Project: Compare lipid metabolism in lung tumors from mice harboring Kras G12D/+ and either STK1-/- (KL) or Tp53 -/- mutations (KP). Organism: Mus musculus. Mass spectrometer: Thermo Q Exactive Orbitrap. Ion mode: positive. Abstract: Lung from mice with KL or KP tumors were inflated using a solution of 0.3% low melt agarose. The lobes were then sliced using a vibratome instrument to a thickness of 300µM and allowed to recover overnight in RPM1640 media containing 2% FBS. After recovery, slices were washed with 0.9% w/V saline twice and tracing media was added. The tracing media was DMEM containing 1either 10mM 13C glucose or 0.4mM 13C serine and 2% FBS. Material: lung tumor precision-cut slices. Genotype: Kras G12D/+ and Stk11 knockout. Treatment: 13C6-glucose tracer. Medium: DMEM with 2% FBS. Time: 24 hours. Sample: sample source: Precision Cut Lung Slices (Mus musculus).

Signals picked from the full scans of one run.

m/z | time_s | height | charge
637.306 | 488 | 7.2e7 | 1
654.332 | 488 | 5.9e7 | 1
786.573 | 488 | 1.2e7 | 1
716.531 | 490 | 2.5e7 | 1
721.486 | 490 | 1.6e7 | 1
646.489 | 494 | 1.8e7 | 1
651.444 | 494 | 1.4e7 | 1
524.372 | 499 | 1.8e8 | 1
546.353 | 499 | 2.7e7 | 1
527.380 | 499 | 1.9e7 | 1
702.515 | 500 | 1.3e7 | 1
658.489 | 505 | 1.2e7 | 1
518.369 | 506 | 1.3e7 | 1
660.505 | 507 | 4.7e7 | 1
643.478 | 507 | 1.8e7 | 1
665.459 | 507 | 3.6e7 | 1
716.531 | 512 | 3.0e7 | 1
721.486 | 512 | 1.9e7 | 1
672.505 | 520 | 2.4e7 | 1
738.552 | 536 | 2.1e7 | 1
771.646 | 539 | 5.1e7 | 1
793.627 | 539 | 1.9e7 | 1
752.567 | 547 | 3.8e7 | 1
774.549 | 548 | 1.7e7 | 1
771.645 | 555 | 8.7e7 | 1
793.627 | 555 | 3.0e7 | 1
847.749 | 612 | 8.9e6 | -
697.657 | 618 | 1.1e7 | 1
675.676 | 618 | 2.9e8 | 1
849.505 | 620 | 1.4e7 | 1
884.543 | 621 | 1.6e7 | 1
585.240 | 623 | 1.9e7 | 1
772.548 | 623 | 1.3e7 | 1
801.506 | 623 | 1.2e7 | 1
836.543 | 623 | 8.9e6 | 1
573.487 | 628 | 2.2e7 | 1
762.528 | 628 | 1.2e7 | 1
523.472 | 633 | 2.2e7 | 1
597.488 | 634 | 1.4e7 | 1
786.528 | 634 | 1.0e7 | 1
777.506 | 635 | 1.1e7 | 1
812.543 | 636 | 9.6e6 | 1
788.543 | 638 | 3.3e7 | 1
771.517 | 638 | 1.7e7 | 1
700.491 | 638 | 1.5e7 | 1
738.527 | 641 | 5.0e7 | 1
721.501 | 641 | 3.1e7 | 1
549.487 | 641 | 1.5e8 | 1
552.497 | 641 | 2.1e7 | 1
803.521 | 642 | 9.3e6 | 1
900.559 | 643 | 9.2e7 | 1
883.532 | 643 | 5.9e7 | 1
903.568 | 643 | 1.3e7 | 1
602.512 | 645 | 2.7e7 | 1
835.532 | 645 | 2.4e7 | 1
862.542 | 645 | 1.2e7 | 1
876.559 | 645 | 6.6e7 | 1
859.532 | 645 | 5.2e7 | 1
852.559 | 645 | 2.7e7 | 1
879.569 | 645 | 1.6e7 | 1
705.516 | 646 | 9.4e6 | 1
623.503 | 647 | 1.5e8 | 1
626.512 | 647 | 1.7e7 | 1
818.563 | 647 | 1.0e7 | 1
812.543 | 648 | 1.1e8 | 1
795.516 | 648 | 4.9e7 | 1
1542.026 | 649 | 1.2e7 | 1
764.543 | 650 | 2.2e8 | 1
747.517 | 650 | 1.3e8 | 1
770.563 | 650 | 1.8e7 | 1
575.503 | 650 | 5.1e8 | 1
599.503 | 650 | 1.7e8 | 1
788.543 | 650 | 9.4e7 | 1
578.513 | 650 | 5.3e7 | 1
1494.026 | 650 | 2.8e7 | 1
702.506 | 650 | 1.9e7 | 1
1518.026 | 650 | 1.7e7 | 1
717.554 | 650 | 1.6e7 | 1
753.537 | 650 | 1.1e7 | 1
771.516 | 651 | 4.7e7 | 1
756.598 | 652 | 1.3e7 | 1
902.575 | 652 | 2.9e7 | 1
885.549 | 652 | 1.8e7 | 1
608.465 | 652 | 1.4e7 | 1
1227.757 | 655 | 1.0e7 | 1
726.507 | 656 | 3.1e7 | 1
675.543 | 657 | 4.5e7 | 1
899.780 | 657 | 1.8e7 | 1
625.519 | 658 | 8.6e7 | 1
797.532 | 658 | 3.0e7 | 1
896.769 | 658 | 2.6e7 | -
897.766 | 658 | 2.6e7 | -
894.754 | 658 | 2.4e7 | 1
628.528 | 658 | 1.1e7 | 1
601.519 | 658 | 9.3e7 | 1
814.559 | 658 | 6.5e7 | 1
790.559 | 658 | 5.4e7 | 1
773.532 | 658 | 2.6e7 | 1
872.646 | 658 | 9.9e6 | 1
780.538 | 660 | 3.5e7 | 1
609.524 | 660 | 2.7e7 | 1
869.553 | 661 | 3.1e7 | 1
695.563 | 661 | 1.4e7 | 1
678.507 | 661 | 5.0e8 | 1
681.516 | 661 | 8.6e7 | 1
691.549 | 661 | 2.8e7 | 1
689.543 | 661 | 2.4e7 | -
687.536 | 661 | 2.0e7 | -
690.546 | 661 | 2.0e7 | -
688.539 | 661 | 1.9e7 | -
752.522 | 661 | 1.7e7 | 1
686.533 | 661 | 1.6e7 | -
685.529 | 661 | 1.4e7 | -
684.526 | 661 | 1.2e7 | -
699.576 | 661 | 9.9e6 | 1
703.590 | 661 | 9.3e6 | 1
770.614 | 662 | 2.0e7 | 1
845.553 | 663 | 2.8e7 | 1
585.524 | 663 | 2.6e7 | 1
613.271 | 664 | 4.7e7 | 1
554.513 | 664 | 3.3e7 | 1
723.517 | 664 | 1.5e7 | 1
551.503 | 665 | 9.6e7 | 1
740.543 | 665 | 2.4e7 | 1
837.548 | 666 | 9.0e6 | 1
701.559 | 667 | 4.1e8 | 1
710.614 | 667 | 4.9e7 | 1
871.569 | 668 | 1.2e7 | 1
611.539 | 668 | 1.1e7 | 1
577.519 | 670 | 5.1e8 | 1
766.559 | 670 | 1.7e8 | 1
749.532 | 670 | 9.7e7 | 1
580.528 | 670 | 5.8e7 | 1
772.578 | 670 | 1.7e7 | 1
806.554 | 670 | 1.5e7 | -
715.558 | 670 | 1.1e7 | -
1498.058 | 671 | 2.0e7 | 1
1453.048 | 671 | 1.9e7 | 1
717.565 | 671 | 1.1e7 | 1
704.522 | 672 | 6.6e8 | 1
707.531 | 672 | 7.6e7 | 1
713.552 | 672 | 9.0e6 | -
651.534 | 674 | 3.2e7 | 1
928.590 | 674 | 2.6e7 | 1
911.564 | 674 | 1.5e7 | 1
689.559 | 675 | 5.6e7 | 1
728.522 | 676 | 5.0e8 | 1
627.534 | 676 | 1.7e8 | 1
904.590 | 676 | 1.1e8 | 1
887.564 | 676 | 7.9e7 | 1
630.544 | 676 | 3.1e7 | 1
907.600 | 676 | 2.2e7 | 1
890.574 | 676 | 1.7e7 | 1
863.564 | 676 | 1.1e7 | 1
880.591 | 677 | 1.3e7 | 1
719.570 | 677 | 5.5e7 | 1
823.748 | 678 | 5.0e7 | 1
898.768 | 678 | 1.2e7 | -
778.538 | 678 | 1.7e8 | 1
820.738 | 678 | 3.2e7 | 1
781.547 | 678 | 2.8e7 | 1
762.527 | 678 | 9.4e6 | 1
692.522 | 679 | 6.6e7 | 1
840.574 | 679 | 1.6e7 | 1
695.532 | 679 | 1.0e7 | 1
836.543 | 680 | 6.2e7 | 1
862.624 | 680 | 9.8e6 | 1
754.537 | 681 | 2.1e8 | 1
531.407 | 681 | 2.4e7 | 1
757.547 | 681 | 4.6e7 | 1
816.574 | 681 | 3.3e7 | 1
606.544 | 681 | 1.7e7 | 1
603.534 | 682 | 8.9e7 | 1
792.574 | 682 | 4.5e7 | 1
775.548 | 682 | 2.2e7 | 1
799.548 | 682 | 1.6e7 | 1
716.522 | 682 | 1.4e7 | 1
741.574 | 682 | 1.2e7 | 1
730.538 | 682 | 8.5e8 | 1
733.547 | 682 | 1.5e8 | 1
743.581 | 682 | 1.5e7 | 1
1461.072 | 682 | 1.2e7 | 1
739.567 | 682 | 9.7e6 | 1
653.550 | 682 | 9.4e6 | -
812.543 | 683 | 7.3e7 | 1
789.546 | 683 | 1.3e7 | 1
664.527 | 683 | 1.3e7 | 1
788.543 | 685 | 2.6e7 | -
688.491 | 685 | 1.2e7 | 1
1460.068 | 685 | 1.4e7 | -
784.629 | 685 | 1.3e7 | 1
804.553 | 686 | 1.5e8 | 1
807.563 | 687 | 2.0e7 | -
808.568 | 687 | 1.9e7 | -
629.550 | 688 | 1.2e7 | 1
762.506 | 689 | 1.5e7 | 1
802.603 | 689 | 1.3e7 | 1
718.538 | 689 | 1.0e8 | 1
783.563 | 689 | 4.0e7 | 1
723.569 | 689 | 2.3e7 | 1
